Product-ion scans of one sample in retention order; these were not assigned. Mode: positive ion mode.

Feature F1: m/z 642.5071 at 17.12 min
strong (>30%): 211.0621
medium (5-30%): 193.0527 212.0650 213.0762 229.0717 323.1863 341.1964 453.3195
weak (<5%): 137.0603 165.0557 253.0708 383.2045 409.3814 454.3272

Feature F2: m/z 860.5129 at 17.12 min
strong (>30%): 263.1446 265.1600 293.1548 353.1750
medium (5-30%): 275.1447 294.1573 311.1649 367.1899 427.2105 649.3881 650.3960 709.4095 710.4153 783.4543

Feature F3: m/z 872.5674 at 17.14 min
strong (>30%): 291.1396 573.3922 574.3976 661.4432
medium (5-30%): 261.1289 263.1452 309.1517 313.0945 369.1552 543.3817 591.4019 647.4299 662.4493 795.4944

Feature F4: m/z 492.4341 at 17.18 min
strong (>30%): 475.4005 476.4020
medium (5-30%): 457.3864 477.4008
weak (<5%): 171.0148 223.1192 239.1151 458.3944 474.4230 478.4041

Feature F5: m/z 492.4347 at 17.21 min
strong (>30%): 475.3995 476.4008
medium (5-30%): 457.3881 477.4006
weak (<5%): 171.0158 223.1218 239.1135 474.4127 475.3007 478.4006

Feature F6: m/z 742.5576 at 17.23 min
strong (>30%): 251.0939 269.1032 308.1505 381.2263
medium (5-30%): 252.0975 270.1062 309.1536 311.1145 326.1604 438.2859 439.2898 441.2451 493.3535 553.3712

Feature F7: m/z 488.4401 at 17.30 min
strong (>30%): 135.0300 247.1547
medium (5-30%): 89.0231 107.0351 113.1326 117.0193 136.0325 201.1530 359.2799 471.4045
weak (<5%): 71.0852 248.1607 409.3831 472.4036

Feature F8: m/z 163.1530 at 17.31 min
strong (>30%): 107.0851 135.1149
medium (5-30%): 79.0505 83.0847 95.0849 117.0672 121.1013 122.1105

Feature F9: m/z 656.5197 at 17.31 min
strong (>30%): 225.0779
medium (5-30%): 197.0820 226.0809 337.2009 467.3375 468.3395
weak (<5%): 151.0762 179.0724 207.0670 355.2133

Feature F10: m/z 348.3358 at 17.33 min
strong (>30%): 109.1013 239.2380 240.2477 313.2761 330.3397 331.2783 332.3082
medium (5-30%): 97.0899 124.1221 135.1191 146.0705 151.0969 331.3196 332.2737

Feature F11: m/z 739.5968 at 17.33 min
strong (>30%): 308.1503
medium (5-30%): 290.1385 306.1345 309.1527 326.1602 420.2729 438.2839 550.4086 551.4097
weak (<5%): 262.1449 280.1557 421.2733 436.2694 439.2920

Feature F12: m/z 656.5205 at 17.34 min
strong (>30%): 225.0772
medium (5-30%): 197.0802 226.0800 243.0870 337.2048 355.2108 467.3363 468.3379
weak (<5%): 179.0732 207.0666 227.0865 264.1266 282.1359 409.3839

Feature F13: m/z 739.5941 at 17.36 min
strong (>30%): 308.1505
medium (5-30%): 306.1349 309.1537 326.1617 420.2743 438.2837 550.4084 551.4118
weak (<5%): 244.1347 251.0917 262.1450 290.1398 310.1568 439.2874

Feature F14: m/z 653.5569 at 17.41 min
strong (>30%): 225.0773 264.1248 282.1353
medium (5-30%): 192.1395 243.0872 262.1095 265.1277 280.1187 283.1380 355.2129 394.2603 467.3357
weak (<5%): 190.1238 281.1215

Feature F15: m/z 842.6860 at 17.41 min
strong (>30%): 680.6174 681.6200
medium (5-30%): 662.6062 663.6136 682.6252
weak (<5%): 262.2557 280.2664 424.3818

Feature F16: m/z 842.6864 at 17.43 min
strong (>30%): 680.6179 681.6205
medium (5-30%): 662.6043 663.6095 682.6214
weak (<5%): 280.2646

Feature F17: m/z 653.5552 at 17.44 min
strong (>30%): 225.0782 262.1088 264.1245 280.1196 282.1348
medium (5-30%): 192.1395 243.0892 265.1282 281.1232 283.1402 355.2115 392.2415 394.2601 467.3344

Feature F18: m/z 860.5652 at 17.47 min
strong (>30%): 291.1378 309.1498 547.3766 548.3815 635.4285
medium (5-30%): 261.1271 263.1428 349.1808 379.1892 517.3677 565.3876 636.4293 695.4523 723.4827

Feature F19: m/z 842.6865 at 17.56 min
strong (>30%): 680.6188 681.6213
medium (5-30%): 662.6072 663.6105 682.6247
weak (<5%): 280.2651

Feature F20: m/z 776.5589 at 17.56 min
strong (>30%): 313.1817
medium (5-30%): 151.1127 267.1753 295.1702 314.1845
weak (<5%): 225.1296 237.1292 253.1253 277.1607 285.1855 296.1742 315.1870

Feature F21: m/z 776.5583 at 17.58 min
strong (>30%): 313.1816
medium (5-30%): 151.1133 267.1758 295.1709 314.1849
weak (<5%): 253.1210 255.1391 277.1608 285.1853 296.1737 315.1873 463.2821

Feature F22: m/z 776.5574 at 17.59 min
strong (>30%): 313.1815
medium (5-30%): 151.1135 267.1762 295.1695 314.1848
weak (<5%): 277.1601 285.1863 296.1760 315.1915 463.2809 573.3943

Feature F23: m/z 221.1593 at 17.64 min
strong (>30%): 105.0703 119.0866 133.0665 147.0815 175.1493 203.1443
medium (5-30%): 91.0538 93.0681 107.0502 119.0503 133.1022 135.1173 151.0773 221.1578

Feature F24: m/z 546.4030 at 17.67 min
strong (>30%): 269.1191
medium (5-30%): 191.1825 270.1226 309.1490 529.3645
weak (<5%): 137.1322 147.0836 149.1332 163.1500 205.1972 271.1252 283.1360 337.1807 530.3718

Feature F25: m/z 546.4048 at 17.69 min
strong (>30%): 269.1193
medium (5-30%): 137.1341 191.1813 270.1242 309.1481 529.3644
weak (<5%): 95.0854 109.1011 149.1340 163.1496 205.1951 337.1805 447.2867 530.3716

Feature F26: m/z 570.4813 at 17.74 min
strong (>30%): 181.0515 199.0624
medium (5-30%): 109.0647 182.0560 200.0648 311.1871
weak (<5%): 113.1321 137.0618 153.0569 312.1889 423.3119 553.4468

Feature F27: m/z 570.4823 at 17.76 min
strong (>30%): 181.0519 199.0623
medium (5-30%): 109.0644 182.0547 200.0656 311.1864
weak (<5%): 113.1338 137.0604 153.0558 312.1894 423.3117 553.4464

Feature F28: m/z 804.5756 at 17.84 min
strong (>30%): 295.1710 313.1814 401.2321
medium (5-30%): 239.2387 267.1754 277.1603 285.1872 296.1737 314.1837 355.1900 383.2228 402.2349 443.2444 699.4807

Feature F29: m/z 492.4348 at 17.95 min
strong (>30%): 475.4000 476.4009
medium (5-30%): 457.3902 477.4021
weak (<5%): 171.0162 223.1176 239.1140 458.3926 474.4117

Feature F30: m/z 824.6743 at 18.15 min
strong (>30%): 262.2547 626.5863 644.5963 645.5978 806.6494 807.6512
medium (5-30%): 263.2603 614.5864 627.5881 646.6075 662.6036 808.6506
weak (<5%): 280.2673 628.5980

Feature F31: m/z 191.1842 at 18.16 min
strong (>30%): 81.0696 107.0839 109.1005 121.1018 135.1147 163.1476
medium (5-30%): 80.9495 115.0371 123.1105 124.9629 149.9935 167.9679

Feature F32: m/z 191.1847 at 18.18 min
strong (>30%): 95.0837 109.0999 135.1194
medium (5-30%): 70.0731 83.0811 93.0698 107.0884 121.0999 133.0635 139.1135 149.9497 163.0856 164.1383 174.0979

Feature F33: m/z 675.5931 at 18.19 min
strong (>30%): 102.0910 657.5959 658.6069
medium (5-30%): 103.1021 107.0817 109.1009 189.1635 409.3840 410.3849 639.5901 659.5956
weak (<5%): 155.0228 175.1523 204.1849

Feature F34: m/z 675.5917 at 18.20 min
strong (>30%): 102.0900 657.5978 658.6086
medium (5-30%): 79.0541 88.0764 103.0951 123.1197 191.1885 203.1793 409.3762 423.3896 639.6037 658.7216 659.6038

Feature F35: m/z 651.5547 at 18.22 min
strong (>30%): 149.1369 175.1450 191.1785 192.1849 203.1819 409.3830 410.3868 601.4875
medium (5-30%): 153.0920 189.1678 205.1611 224.1769 243.1358 411.3898

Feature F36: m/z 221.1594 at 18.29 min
strong (>30%): 119.0883 133.0658 147.0821 175.1494
medium (5-30%): 93.0697 95.0880 105.0693 119.0507 133.0975 135.1191 137.0598 147.1207 151.0782 203.1424

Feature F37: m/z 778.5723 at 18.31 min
strong (>30%): 313.1812
medium (5-30%): 267.1749 295.1701 314.1847
weak (<5%): 151.1141 277.1600 285.1857 296.1735 315.1892 463.2839 575.4086

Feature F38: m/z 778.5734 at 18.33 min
strong (>30%): 313.1814
medium (5-30%): 295.1698 314.1839
weak (<5%): 151.1127 253.1241 267.1753 277.1592 285.1864 296.1729 315.1884 575.4067 761.5332

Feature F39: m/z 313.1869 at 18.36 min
strong (>30%): 157.1015 171.0899 229.1254 267.1711 295.1697
medium (5-30%): 103.0813 125.0960 145.0988 178.0780 191.1075 195.1214 213.1289 214.1303 253.1513

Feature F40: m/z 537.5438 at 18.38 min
strong (>30%): 281.2955 282.2811 299.3071
medium (5-30%): 283.2852 300.3084
weak (<5%): 327.3337 519.5239

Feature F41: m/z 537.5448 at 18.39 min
strong (>30%): 281.2958 282.2811 299.3062
medium (5-30%): 283.2856 300.3064
weak (<5%): 281.3386 301.3128

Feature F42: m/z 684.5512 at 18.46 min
strong (>30%): 239.0568 295.1205 313.1295 409.3849 425.2548
medium (5-30%): 137.1324 149.0621 191.1813 240.0625 257.0666 314.1348 315.1462 410.3869 426.2562

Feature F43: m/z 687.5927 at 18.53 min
strong (>30%): 239.0567 241.0721 297.1348 315.1462
medium (5-30%): 195.0689 221.0461 240.0602 257.0683 313.1281 314.1323 316.1470 425.2555 426.2560 427.2681

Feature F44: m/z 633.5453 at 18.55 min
strong (>30%): 109.1008 191.1809 409.3791 601.4872
medium (5-30%): 161.1358 164.1465 193.1878 203.1834 205.2003 252.1209 410.2589 410.3897 423.4091 522.3771

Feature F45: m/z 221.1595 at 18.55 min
strong (>30%): 105.0715 119.0867 133.0677 147.0809 175.1499 203.1422
medium (5-30%): 91.0554 95.0847 107.0495 119.0483 133.1022 135.1166 151.0752 221.1562

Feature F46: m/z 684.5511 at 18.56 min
strong (>30%): 239.0573 241.0726 297.1357 313.1298 315.1467 425.2545 427.2694
medium (5-30%): 169.0509 221.0472 257.0687 295.1198 409.3844 426.2559 537.3799

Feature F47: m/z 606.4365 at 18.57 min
strong (>30%): 219.1754 220.1818 563.2249
medium (5-30%): 149.0649 163.1126 205.1238 215.1801 293.1542 353.1753 415.1798 472.2482 528.2972 564.2489 565.2378

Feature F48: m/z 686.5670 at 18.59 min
strong (>30%): 241.0740 297.1354 315.1461
medium (5-30%): 169.0515 195.0674 197.0834 239.0577 242.0778 259.0833 313.1301 371.2074 427.2708 428.2756 539.3934

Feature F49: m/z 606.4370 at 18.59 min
strong (>30%): 163.1121 219.1749 563.2299
medium (5-30%): 109.1034 115.0914 147.1172 149.0604 205.1271 219.1204 220.1782 220.2280 416.1875 471.2504 564.2296

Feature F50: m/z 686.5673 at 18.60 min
strong (>30%): 241.0734
medium (5-30%): 169.0513 195.0681 221.0465 223.0623 239.0562 242.0763 259.0844 297.1353 315.1462 316.1504 371.2085 427.2725 483.3331

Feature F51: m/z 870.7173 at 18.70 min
strong (>30%): 708.6493 709.6517
medium (5-30%): 690.6370 710.6567
weak (<5%): 262.2562 280.2666 691.6472

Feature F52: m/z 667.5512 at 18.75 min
strong (>30%): 121.0991 177.1634 191.1793 203.1847 397.3780 409.3822
medium (5-30%): 89.0797 109.1019 135.1156 145.1024 161.1341 163.1507 205.1987 245.2226

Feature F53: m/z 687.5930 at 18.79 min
strong (>30%): 239.0595 240.0605 241.0746 297.1349 409.3845
medium (5-30%): 114.0905 149.0607 191.1828 257.0673 296.1256 313.1301 315.1437 426.2599 427.2752

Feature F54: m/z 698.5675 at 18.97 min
strong (>30%): 253.0725 309.1344 327.1446
medium (5-30%): 163.0766 181.0517 209.0823 235.0590 254.0750 271.0836 310.1364 328.1493 383.2070 439.2681 440.2713

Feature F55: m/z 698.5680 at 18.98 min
strong (>30%): 253.0720 309.1340 327.1446
medium (5-30%): 181.0515 209.0825 235.0617 254.0755 271.0831 310.1395 328.1494 383.2083 439.2698 440.2708 551.3940

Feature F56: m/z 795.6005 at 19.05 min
strong (>30%): 348.1438 795.5889
medium (5-30%): 181.0531 258.1468 349.1494 404.2109 405.2079 409.3857 410.3955 422.2146 423.2147 534.3430 535.3427 646.4684

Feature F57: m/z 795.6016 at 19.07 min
strong (>30%): 348.1467 404.2098
medium (5-30%): 88.0746 181.0507 191.1843 329.1953 349.1438 366.1503 409.3900 410.3943 422.2189 534.3418 535.3381 745.5860

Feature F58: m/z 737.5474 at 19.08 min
strong (>30%): 295.1711 313.1805
medium (5-30%): 151.1111 267.1766 277.1587 296.1729 314.1829
weak (<5%): 225.1295 235.1145 239.1087 249.1690 251.1445 253.1226 285.1885

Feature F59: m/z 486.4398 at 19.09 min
strong (>30%): 191.1814 409.3838 410.3863
medium (5-30%): 109.1011 149.1333 192.1844 203.1812 205.1972 217.1967 219.2130 411.3883
weak (<5%): 95.0851 135.1173 206.2001

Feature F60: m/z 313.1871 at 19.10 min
strong (>30%): 121.0638 121.0679 123.0811 146.1076 155.0886 197.0980 199.1161 207.1193 225.1275 239.1764 249.1668 267.1797 277.1575 295.1709

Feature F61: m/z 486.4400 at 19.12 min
strong (>30%): 191.1815 409.3845 410.3876
medium (5-30%): 109.1014 149.1339 192.1844 203.1812 205.1971 217.1971
weak (<5%): 95.0851 135.1177 163.1496 219.2115 411.3901

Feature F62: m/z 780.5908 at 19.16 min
strong (>30%): 313.1816
medium (5-30%): 151.1138 267.1755 295.1706 314.1847
weak (<5%): 277.1608 285.1866 296.1738 577.4223

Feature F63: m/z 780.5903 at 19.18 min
strong (>30%): 313.1822
medium (5-30%): 151.1130 295.1719 314.1854
weak (<5%): 267.1755 277.1613 285.1886 296.1754 463.2836 577.4236 763.5575

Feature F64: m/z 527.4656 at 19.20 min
strong (>30%): 409.3840 410.3855
medium (5-30%): 109.1019 149.1354 191.1808 192.1848 203.1810 205.1981 217.1984 486.4351
weak (<5%): 95.0872 135.1163 219.2132 411.3932

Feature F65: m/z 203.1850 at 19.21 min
strong (>30%): 95.0850 105.0719 119.0842 121.1009 133.0656 133.1034 147.1190
medium (5-30%): 91.0558 96.0898 102.0992 145.0995 148.1203 161.1359 175.1513

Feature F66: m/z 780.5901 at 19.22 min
strong (>30%): 313.1825
medium (5-30%): 151.1131 267.1762 295.1714 314.1852
weak (<5%): 253.1240 277.1601 285.1870 296.1744 315.1872 577.4243 763.5508

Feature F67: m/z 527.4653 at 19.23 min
strong (>30%): 191.1803 409.3828 410.3884
medium (5-30%): 149.1351 203.1815 205.1967 217.1983 411.3892
weak (<5%): 95.0862 137.1323 161.1315 192.1820 245.2261 487.4355

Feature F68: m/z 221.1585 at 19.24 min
strong (>30%): 105.0694 119.0877 133.0674 147.0804 175.1486 203.1440
medium (5-30%): 91.0526 107.0499 119.0511 133.1028 135.1192 185.1374 204.1508 221.1546

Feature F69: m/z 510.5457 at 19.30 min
strong (>30%): 491.4237 491.5304 492.5326
medium (5-30%): 492.4214 492.4753 492.4916 493.5423
weak (<5%): 85.1067 149.1358 267.2868 393.3092 452.8292 492.2870 508.5395

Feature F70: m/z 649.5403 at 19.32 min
strong (>30%): 177.1638 223.1720 409.3841 410.3876 601.4924
medium (5-30%): 95.0850 149.1005 149.1351 163.1474 189.1669 203.1794 205.1588 243.1359 425.3818

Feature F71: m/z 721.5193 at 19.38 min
strong (>30%): 109.0998 191.1846 280.2642 298.2821 316.2878 407.3661 409.3800 607.3853 663.4509 702.6742 703.6838 704.6481

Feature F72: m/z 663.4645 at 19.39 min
strong (>30%): 551.3295 607.3916 608.3948
medium (5-30%): 88.0755 191.1835 409.3837 495.2689 552.3367 609.3983 644.5912 645.5922
weak (<5%): 163.1469 496.2672 643.5881

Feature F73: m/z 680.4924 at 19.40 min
strong (>30%): 663.4566 664.4593
medium (5-30%): 551.3295 607.3928 608.3952 665.4604
weak (<5%): 552.3325

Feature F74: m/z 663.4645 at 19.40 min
strong (>30%): 551.3294 607.3919 608.3959
medium (5-30%): 88.0759 191.1834 495.2673 496.2640 552.3315 609.4045 644.5942
weak (<5%): 409.3850 439.1940 553.3301 645.5957

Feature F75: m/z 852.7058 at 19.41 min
strong (>30%): 262.2557 654.6181 672.6290 673.6331 834.6835 835.6859
medium (5-30%): 263.2557 280.2682 655.6272 656.6317 674.6366 690.6390 836.6875
weak (<5%): 691.6406

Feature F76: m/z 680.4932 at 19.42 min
strong (>30%): 663.4577 664.4598
medium (5-30%): 551.3297 607.3929 608.3956 665.4612
weak (<5%): 552.3336 609.3975

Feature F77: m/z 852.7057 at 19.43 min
strong (>30%): 262.2556 654.6174 672.6277 673.6299 834.6832 835.6844
medium (5-30%): 245.2270 263.2598 280.2650 655.6188 656.6288 674.6414 690.6403 836.6873

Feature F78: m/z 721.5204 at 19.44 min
strong (>30%): 88.0762 663.4522

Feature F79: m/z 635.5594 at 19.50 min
strong (>30%): 205.1966 409.3810 423.4016 601.4811 602.4859
medium (5-30%): 123.1170 135.1149 149.1326 163.1504 191.1808 203.1823 217.1950 601.5766 603.4965

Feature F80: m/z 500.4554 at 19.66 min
strong (>30%): 205.1978 423.3991
medium (5-30%): 95.0853 109.1012 149.1342 163.1527 191.1807 203.1820 206.2008 217.1983 219.2135 231.2141 299.2761 424.4008

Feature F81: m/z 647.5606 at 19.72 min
strong (>30%): 109.0985 121.0996 223.1671 229.1944 409.3829 601.4846
medium (5-30%): 98.9817 175.1481 189.1707 191.1808 203.1815 217.2003 271.2299 299.2752

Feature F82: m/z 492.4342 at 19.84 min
strong (>30%): 475.4017 476.4044
medium (5-30%): 457.3915 477.4001
weak (<5%): 137.0096 171.0159 223.1225 239.1136 490.4255 492.4323

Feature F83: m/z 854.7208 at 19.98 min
strong (>30%): 692.6500 693.6537
medium (5-30%): 674.6401 694.6566
weak (<5%): 675.6413

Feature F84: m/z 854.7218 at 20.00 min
strong (>30%): 692.6506 693.6555
medium (5-30%): 674.6392 694.6567
weak (<5%): 282.2815 675.6405 692.7587

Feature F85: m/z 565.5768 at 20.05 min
strong (>30%): 282.2856 299.3134 327.3435 565.5754
medium (5-30%): 281.3015 300.3163 309.3320 310.3193 328.3494 547.4472 548.4487
weak (<5%): 282.3344 283.2869 311.3177

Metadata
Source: Euphorbia myrsinites
Instrument: Maxis II q-TOF
Study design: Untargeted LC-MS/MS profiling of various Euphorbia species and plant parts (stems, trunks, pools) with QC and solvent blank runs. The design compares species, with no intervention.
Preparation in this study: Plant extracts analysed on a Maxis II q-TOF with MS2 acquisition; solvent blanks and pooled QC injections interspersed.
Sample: material: stem
Data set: Various plant parts
